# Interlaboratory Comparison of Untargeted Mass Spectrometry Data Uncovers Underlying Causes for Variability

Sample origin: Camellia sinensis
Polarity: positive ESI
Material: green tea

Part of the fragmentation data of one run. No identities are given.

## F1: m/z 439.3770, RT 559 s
**LARGE** 189.1640, 191.1801, 203.1796, 249.1867
**MEDIUM** 95.0857, 109.1017, 121.1018, 135.1170, 149.1333, 161.1312, 163.1486, 175.1488, 192.1826, 201.1634, 204.1834, 205.1959, 217.1953, 231.2110, 235.1695, 247.1699, 250.1884, 357.1456, 393.3532
**SMALL** 133.1020, 190.1675, 221.1907, 394.3562, 399.2136

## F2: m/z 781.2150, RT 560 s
**LARGE** 184.0737
**SMALL** 185.0746

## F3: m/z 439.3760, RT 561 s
**LARGE** 191.1801, 203.1798, 205.1938, 249.1852
**MEDIUM** 95.0851, 109.1019, 121.1023, 135.1177, 147.1187, 149.1339, 163.1481, 175.1476, 177.1649, 189.1647, 192.1835, 201.1637, 204.1826, 217.1953, 221.1888, 231.2098, 235.1702, 247.1689, 250.1880, 261.1841, 357.1469, 393.3503
**SMALL** 119.0858, 190.1658

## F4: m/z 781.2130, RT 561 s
**LARGE** 184.0737
**MEDIUM** 185.0776

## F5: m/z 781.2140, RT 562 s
**LARGE** 184.0735
**MEDIUM** 185.0765
**SMALL** 313.2750

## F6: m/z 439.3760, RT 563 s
**LARGE** 191.1794, 203.1798, 205.1952, 249.1865
**MEDIUM** 95.0862, 109.1017, 121.1016, 135.1149, 147.1171, 149.1331, 163.1459, 177.1646, 189.1647, 192.1824, 201.1634, 204.1813, 206.1958, 217.1953, 221.1937, 231.2127, 235.1682, 247.1691, 261.1833, 357.1457, 358.1507, 393.3536, 394.3578, 399.2159

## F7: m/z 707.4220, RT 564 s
**LARGE** 707.3963
**SMALL** 706.4250, 706.4800, 706.5072, 706.5401, 707.4805, 707.5141

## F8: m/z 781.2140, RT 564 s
**LARGE** 184.0737
**SMALL** 185.0700, 185.0799, 611.4616, 685.4151, 723.4794, 779.5397

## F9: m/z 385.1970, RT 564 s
**LARGE** 105.0698, 133.0113, 149.0252, 281.0495, 324.3229, 324.3404, 326.3304, 343.1215, 343.1439, 344.2044, 345.1397
**MEDIUM** 109.1011, 111.1157, 135.1181, 223.0632, 245.2255, 246.8829, 297.2754, 325.3296, 344.1524, 368.3315, 369.3935

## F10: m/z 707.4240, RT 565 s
**LARGE** 707.3972
**SMALL** 706.5104, 707.3304, 707.4801

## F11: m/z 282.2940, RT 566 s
**LARGE** 83.0859, 95.0857, 97.1018, 109.1026, 111.1177, 114.0919, 135.1176, 149.1327, 247.2425, 248.2452, 265.2530
**MEDIUM** 69.0701, 81.0707, 97.0656, 100.0766, 107.0852, 111.0795, 121.1018, 123.1173, 125.0966, 125.1331, 128.1080, 137.1339, 139.1124, 142.1237, 156.1375, 163.1492, 266.2552

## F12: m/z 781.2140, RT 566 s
**LARGE** 184.0740
**MEDIUM** 185.0770, 685.4196
**SMALL** 211.1309, 229.1429, 385.1760, 686.4280

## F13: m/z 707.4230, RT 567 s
**LARGE** 707.3979
**MEDIUM** 707.4906
**SMALL** 706.5059, 707.3129, 707.6100

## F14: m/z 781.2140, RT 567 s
**LARGE** 184.0740
**MEDIUM** 185.0769
**SMALL** 357.0688, 373.1024, 385.1766, 685.4160

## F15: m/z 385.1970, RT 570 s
**LARGE** 81.0702, 105.0717, 227.1823, 281.0481, 324.3270, 325.3195, 326.9670, 343.0127, 343.1284, 346.1432, 348.2235, 369.3099

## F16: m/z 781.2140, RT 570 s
**LARGE** 184.0743
**MEDIUM** 185.0756
**SMALL** 385.1714, 539.3968, 600.5757

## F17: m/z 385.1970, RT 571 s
**LARGE** 50.9136, 69.0706, 95.0858, 105.0716, 135.1200, 247.2415, 324.3241, 326.9654, 367.3376

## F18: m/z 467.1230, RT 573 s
**LARGE** 385.1787, 386.1822
**MEDIUM** 387.1816, 425.2165
**SMALL** 365.1992, 426.2197, 427.2462, 451.3182

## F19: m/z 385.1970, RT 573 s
**LARGE** 105.0635, 105.0714, 147.0661, 149.0265, 247.2467, 261.1811, 281.0402, 281.0593, 297.2697, 324.3300, 326.9576, 343.0188, 343.1237, 344.0169, 367.3434, 371.1928

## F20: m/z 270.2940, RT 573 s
**LARGE** 158.1545
**MEDIUM** 71.0856, 159.1586
**SMALL** 57.0702

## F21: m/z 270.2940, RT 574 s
**LARGE** 158.1550
**MEDIUM** 71.0861, 159.1580
**SMALL** 57.0697

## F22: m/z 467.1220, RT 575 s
**LARGE** 385.1786
**MEDIUM** 386.1815, 425.2142, 426.2205
**SMALL** 365.1934, 387.1691, 387.1879, 425.3228, 427.2415, 429.2932

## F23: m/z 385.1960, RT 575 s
**LARGE** 81.0704, 105.0718, 135.1204, 164.9306, 191.1864, 247.2404, 281.0530, 324.3268, 325.3094, 326.9650, 328.9588, 343.0143, 344.0146, 347.2362, 371.2992
**MEDIUM** 109.0250, 147.0733, 155.1049, 343.1361

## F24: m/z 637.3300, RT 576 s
**LARGE** 581.2432, 582.2455
**MEDIUM** 525.1803, 583.2479
**SMALL** 526.1823

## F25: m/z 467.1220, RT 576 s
**LARGE** 385.1782
**MEDIUM** 386.1810, 387.1779, 425.2149, 426.2162
**SMALL** 425.3185

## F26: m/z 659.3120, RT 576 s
**LARGE** 93.0664, 133.0845, 180.1136, 219.1680, 227.1008, 275.1475, 335.2682, 460.1293, 551.3215, 592.2350, 607.4012, 617.4565, 619.3829, 621.4219, 641.4905, 644.3383

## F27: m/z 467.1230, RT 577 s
**LARGE** 385.1782
**MEDIUM** 386.1817, 387.1793, 425.2159, 425.3252, 427.2462
**SMALL** 426.2169

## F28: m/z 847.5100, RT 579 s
**LARGE** 765.5409

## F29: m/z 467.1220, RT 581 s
**LARGE** 385.1791
**MEDIUM** 386.1818, 387.1782, 425.2154, 426.2178, 429.2648
**SMALL** 425.3203, 427.2440

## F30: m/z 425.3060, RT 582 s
**LARGE** 385.1779
**MEDIUM** 301.1393, 315.1209, 365.1928, 386.1815, 387.1795
**SMALL** 281.1366, 343.1294, 366.1981
